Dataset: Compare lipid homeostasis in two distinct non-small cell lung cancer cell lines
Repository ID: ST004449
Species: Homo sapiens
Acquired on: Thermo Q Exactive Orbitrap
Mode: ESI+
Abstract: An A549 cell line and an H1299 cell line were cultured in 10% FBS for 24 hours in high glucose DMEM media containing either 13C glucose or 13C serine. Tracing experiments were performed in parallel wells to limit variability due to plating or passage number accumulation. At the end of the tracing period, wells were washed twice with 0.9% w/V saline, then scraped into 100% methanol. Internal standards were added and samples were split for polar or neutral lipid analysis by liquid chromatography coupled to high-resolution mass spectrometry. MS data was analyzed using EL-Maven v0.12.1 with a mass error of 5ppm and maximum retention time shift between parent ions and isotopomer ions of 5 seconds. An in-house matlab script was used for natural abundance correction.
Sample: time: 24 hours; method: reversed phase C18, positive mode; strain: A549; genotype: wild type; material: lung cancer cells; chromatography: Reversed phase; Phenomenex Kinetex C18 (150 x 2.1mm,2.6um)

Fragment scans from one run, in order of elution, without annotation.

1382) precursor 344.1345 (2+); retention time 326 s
Vs, >50%:
241.235
S, 20-50%:
240.232
M, 5-20%:
344.134

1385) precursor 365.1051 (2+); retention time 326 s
Vs, >50%:
365.104, 203.052
S, 20-50%:
185.042
M, 5-20%:
307.271, 262.213, 240.232, 126.052

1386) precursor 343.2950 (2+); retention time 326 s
Vs, >50%:
240.232

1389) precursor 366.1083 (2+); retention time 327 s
Vs, >50%:
366.108, 204.055
S, 20-50%:
203.052
M, 5-20%:
308.275, 307.273, 263.216, 262.213, 186.045, 185.041, 126.052
W, <5%:
356.155, 268.125, 241.235, 240.232, 215.628, 110.677, 91.033, 89.017, 87.691

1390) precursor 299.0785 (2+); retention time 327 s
Vs, >50%:
301.059
M, 5-20%:
285.027, 283.048
W, <5%:
268.995, 91.057, 73.047

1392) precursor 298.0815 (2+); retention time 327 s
Vs, >50%:
300.061
M, 5-20%:
284.030, 282.051
W, <5%:
267.998, 91.057

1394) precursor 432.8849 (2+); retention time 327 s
Vs, >50%:
98.984
M, 5-20%:
210.950, 208.954, 74.999
W, <5%:
100.988, 76.996

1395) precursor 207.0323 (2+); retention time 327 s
Vs, >50%:
225.042
S, 20-50%:
91.054
M, 5-20%:
227.021, 129.070

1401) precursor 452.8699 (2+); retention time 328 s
Vs, >50%:
262.488, 217.371, 106.018, 103.365, 80.897, 68.978, 61.462, 55.390

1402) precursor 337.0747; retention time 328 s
Vs, >50%:
337.074
M, 5-20%:
305.224, 300.951, 174.227, 95.085, 76.057, 65.022

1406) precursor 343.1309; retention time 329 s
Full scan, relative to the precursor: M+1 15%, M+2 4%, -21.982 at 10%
Vs, >50%:
240.232
S, 20-50%:
343.131
W, <5%:
123.042

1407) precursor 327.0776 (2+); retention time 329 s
Vs, >50%:
327.077
S, 20-50%:
98.984
M, 5-20%:
251.046, 233.036, 153.070, 95.016
W, <5%:
309.068, 273.389, 244.844, 230.950, 229.102, 228.094, 174.992, 171.080, 152.062, 95.049, 91.078, 81.706, 77.005, 76.367, 53.428, 53.039

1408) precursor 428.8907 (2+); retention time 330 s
Vs, >50%:
98.984
M, 5-20%:
208.953, 74.999

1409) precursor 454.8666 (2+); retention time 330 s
Vs, >50%:
469.938, 460.354, 295.006, 174.867, 126.292, 122.311, 116.450, 96.994, 94.062, 91.999, 89.044, 88.908, 73.522, 71.908

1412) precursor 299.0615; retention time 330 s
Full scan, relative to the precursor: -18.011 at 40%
Vs, >50%:
285.027
S, 20-50%:
299.061, 283.048
M, 5-20%:
268.996, 267.017, 227.040, 128.953, 91.057, 73.047
W, <5%:
232.180, 164.922, 93.054, 80.948, 69.070

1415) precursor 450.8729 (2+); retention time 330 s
Vs, >50%:
183.014, 89.224, 73.727, 71.110, 69.927, 62.658, 61.917, 53.421, 52.364

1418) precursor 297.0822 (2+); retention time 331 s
Vs, >50%:
299.061
M, 5-20%:
283.030, 281.050
W, <5%:
266.998, 225.042, 91.057, 73.047

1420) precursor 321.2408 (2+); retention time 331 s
Vs, >50%:
98.984
S, 20-50%:
149.133
M, 5-20%:
321.241, 303.230, 285.221, 257.225, 123.117, 109.101, 107.085, 89.059, 85.101, 74.999, 71.085
W, <5%:
337.770, 275.236, 261.193, 147.116, 135.117, 133.086, 131.617, 93.070, 57.070

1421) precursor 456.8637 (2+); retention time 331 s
Vs, >50%:
337.990, 229.001, 214.753, 205.394, 160.246, 111.558, 110.972, 103.774, 65.910

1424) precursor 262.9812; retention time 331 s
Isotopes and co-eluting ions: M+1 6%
Vs, >50%:
104.992
M, 5-20%:
164.920, 142.938
W, <5%:
245.225, 95.085, 68.034

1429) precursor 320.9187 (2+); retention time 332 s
Vs, >50%:
98.984
M, 5-20%:
149.133, 89.060, 74.999
W, <5%:
303.231, 285.222, 257.226, 210.951, 208.953, 135.117, 133.086, 123.117, 116.994, 109.101, 95.085, 85.101, 76.997, 71.085, 57.070

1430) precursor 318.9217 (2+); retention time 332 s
Vs, >50%:
98.984
M, 5-20%:
208.952, 74.999
W, <5%:
261.184, 149.023

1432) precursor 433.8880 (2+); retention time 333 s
Vs, >50%:
98.984
M, 5-20%:
210.950, 208.953
W, <5%:
211.953, 209.955, 76.996, 75.000

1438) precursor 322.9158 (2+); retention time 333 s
Vs, >50%:
98.984
M, 5-20%:
164.920, 76.997, 74.999
W, <5%:
265.037, 210.950, 100.988, 62.982

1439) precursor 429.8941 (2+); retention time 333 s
Vs, >50%:
98.984
M, 5-20%:
209.956, 208.954
W, <5%:
76.003, 74.999

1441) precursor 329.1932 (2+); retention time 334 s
Vs, >50%:
98.984
M, 5-20%:
255.118, 197.076, 176.988, 174.992, 128.953
W, <5%:
272.559, 237.437, 143.432, 137.058, 116.993, 95.015, 82.929, 65.960, 55.756

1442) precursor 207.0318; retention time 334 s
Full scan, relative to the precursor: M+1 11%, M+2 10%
Vs, >50%:
207.032, 189.164, 129.070, 95.085, 91.054, 60.056
S, 20-50%:
136.894, 123.116, 67.054, 67.034, 64.977, 62.982

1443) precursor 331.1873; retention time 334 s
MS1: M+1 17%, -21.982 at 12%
Vs, >50%:
331.188, 171.014
S, 20-50%:
239.113, 155.019, 153.003, 98.984
M, 5-20%:
307.211, 223.118, 221.102
W, <5%:
317.116, 314.746, 233.088, 228.287, 222.106

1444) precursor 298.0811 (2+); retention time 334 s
Vs, >50%:
300.062
M, 5-20%:
284.030, 282.050
W, <5%:
267.999, 91.057

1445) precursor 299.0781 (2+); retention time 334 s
Vs, >50%:
301.059
S, 20-50%:
285.027
M, 5-20%:
283.047
W, <5%:
268.996, 253.194

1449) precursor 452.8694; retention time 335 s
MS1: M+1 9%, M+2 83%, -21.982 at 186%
Vs, >50%:
452.867, 413.343, 381.333, 291.965, 245.844, 97.991

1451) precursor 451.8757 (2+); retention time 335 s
Vs, >50%:
467.108, 340.590, 280.918, 227.641, 199.280, 196.353, 176.819, 133.043, 107.372, 90.675, 89.059, 58.648, 57.489, 56.171, 55.829, 53.720

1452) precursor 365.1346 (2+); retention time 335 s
Vs, >50%:
203.052
S, 20-50%:
185.042

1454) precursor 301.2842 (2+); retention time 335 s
Vs, >50%:
240.232
M, 5-20%:
303.056
W, <5%:
301.284

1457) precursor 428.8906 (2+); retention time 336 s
Vs, >50%:
98.984
M, 5-20%:
208.953, 74.999
W, <5%:
318.922

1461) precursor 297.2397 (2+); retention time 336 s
Vs, >50%:
299.061
S, 20-50%:
283.030
M, 5-20%:
281.050
W, <5%:
266.999, 225.042, 91.057, 73.047

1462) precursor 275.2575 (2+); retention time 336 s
Vs, >50%:
89.059, 71.085, 57.070
S, 20-50%:
107.070, 85.101
M, 5-20%:
206.889, 69.628, 68.212, 63.667, 62.982, 56.109, 50.201

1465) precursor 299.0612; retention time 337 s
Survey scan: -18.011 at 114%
Vs, >50%:
285.027, 283.048
S, 20-50%:
299.062, 268.997
M, 5-20%:
253.194, 227.039, 94.944, 91.057, 73.047
W, <5%:
59.062

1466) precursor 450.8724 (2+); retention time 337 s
Vs, >50%:
450.871, 349.011, 276.433, 212.861, 186.173, 178.770, 172.977, 170.241, 128.450, 109.621, 101.848, 94.207, 59.883, 57.070

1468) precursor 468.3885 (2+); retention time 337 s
Vs, >50%:
89.060
S, 20-50%:
133.086, 57.070
M, 5-20%:
355.609, 269.352, 177.155, 164.921, 116.347, 93.659, 93.068, 91.992, 85.101, 73.065, 71.085, 63.007
W, <5%:
189.961, 53.920, 53.730, 53.720

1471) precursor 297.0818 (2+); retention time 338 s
Vs, >50%:
299.061
M, 5-20%:
283.030, 281.050
W, <5%:
266.998, 225.042, 91.057

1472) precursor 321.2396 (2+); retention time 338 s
Vs, >50%:
98.984
M, 5-20%:
321.237, 74.999
W, <5%:
210.950, 208.953, 89.059, 76.996

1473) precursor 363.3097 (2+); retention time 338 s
Vs, >50%:
89.060, 57.070
S, 20-50%:
149.023, 133.086, 71.085
M, 5-20%:
355.360, 343.863, 331.034, 195.122, 164.401, 159.490, 143.875, 134.316, 107.070, 100.483, 85.101
W, <5%:
195.858, 176.031, 141.699, 111.696, 100.512, 78.158

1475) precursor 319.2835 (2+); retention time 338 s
Vs, >50%:
98.984
S, 20-50%:
89.060
M, 5-20%:
208.953, 85.101, 75.000, 71.085, 57.070
W, <5%:
151.096, 133.086

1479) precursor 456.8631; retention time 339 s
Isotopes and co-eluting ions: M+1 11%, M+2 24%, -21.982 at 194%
Vs, >50%:
430.976, 399.177, 286.112, 272.783
S, 20-50%:
92.071, 65.956

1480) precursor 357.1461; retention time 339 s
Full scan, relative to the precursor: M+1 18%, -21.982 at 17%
Vs, >50%:
357.146
M, 5-20%:
95.016
W, <5%:
265.099, 209.079, 136.034, 91.997

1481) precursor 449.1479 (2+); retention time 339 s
Vs, >50%:
393.086, 337.023
S, 20-50%:
83.049
M, 5-20%:
449.148, 336.984, 260.993, 147.117, 57.070
W, <5%:
417.941, 353.662, 175.015, 121.336, 101.690, 96.861, 91.998, 56.719, 50.636

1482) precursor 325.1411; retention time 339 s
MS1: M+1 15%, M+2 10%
Vs, >50%:
325.139, 142.938, 98.984
M, 5-20%:
302.175, 272.747, 123.080, 85.028

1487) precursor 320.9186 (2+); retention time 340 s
Vs, >50%:
98.984
M, 5-20%:
89.060, 74.999
W, <5%:
210.949, 208.953, 76.996

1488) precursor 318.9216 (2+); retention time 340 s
Vs, >50%:
98.984
S, 20-50%:
89.060
M, 5-20%:
208.953, 85.101, 74.999, 71.085, 57.070
W, <5%:
151.096, 133.085, 116.995

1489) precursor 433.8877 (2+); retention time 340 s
Vs, >50%:
98.984
M, 5-20%:
210.950
W, <5%:
211.954, 208.952, 76.996, 75.000

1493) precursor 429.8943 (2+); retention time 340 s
Vs, >50%:
98.984
M, 5-20%:
209.956, 208.953, 74.999
W, <5%:
411.620, 181.901, 177.059, 116.995, 110.249, 99.989, 99.026, 94.931, 88.989, 76.003, 68.286, 67.668, 57.070

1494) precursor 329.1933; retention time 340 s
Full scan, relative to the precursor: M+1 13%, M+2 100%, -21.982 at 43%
Vs, >50%:
98.984
S, 20-50%:
209.096
M, 5-20%:
270.899, 255.120, 216.804, 197.078, 183.063, 174.991, 137.057, 131.049, 123.041
W, <5%:
67.036

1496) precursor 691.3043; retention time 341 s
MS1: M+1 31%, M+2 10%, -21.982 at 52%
Vs, >50%:
357.146
M, 5-20%:
691.303, 357.190
W, <5%:
164.061, 121.066, 52.946, 50.960

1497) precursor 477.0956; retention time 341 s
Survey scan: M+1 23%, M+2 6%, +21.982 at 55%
Vs, >50%:
357.146, 164.920
W, <5%:
285.940, 174.799, 147.058, 129.068, 123.041

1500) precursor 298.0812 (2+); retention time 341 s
Vs, >50%:
300.062
M, 5-20%:
284.030, 282.051
W, <5%:
267.999, 91.057, 73.047

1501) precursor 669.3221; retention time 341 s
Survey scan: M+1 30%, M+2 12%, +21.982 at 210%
Vs, >50%:
357.146
W, <5%:
409.334, 321.838, 140.076, 59.920

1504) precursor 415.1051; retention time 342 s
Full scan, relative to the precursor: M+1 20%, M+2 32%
Vs, >50%:
357.146
M, 5-20%:
80.948
W, <5%:
273.705, 54.953

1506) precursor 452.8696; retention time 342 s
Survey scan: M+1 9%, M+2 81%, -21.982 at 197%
Vs, >50%:
323.306, 269.163, 118.120, 66.049

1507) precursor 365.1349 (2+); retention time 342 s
Vs, >50%:
203.052
S, 20-50%:
185.042

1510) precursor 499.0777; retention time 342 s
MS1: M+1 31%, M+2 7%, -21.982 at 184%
Vs, >50%:
164.920
W, <5%:
499.075, 387.018, 357.145, 237.732, 171.014, 143.817, 117.033, 89.011

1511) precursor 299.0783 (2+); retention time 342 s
Vs, >50%:
301.059
M, 5-20%:
285.028, 283.048
W, <5%:
268.996

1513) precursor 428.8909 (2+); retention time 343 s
Vs, >50%:
98.984
M, 5-20%:
208.953, 74.999
W, <5%:
318.920
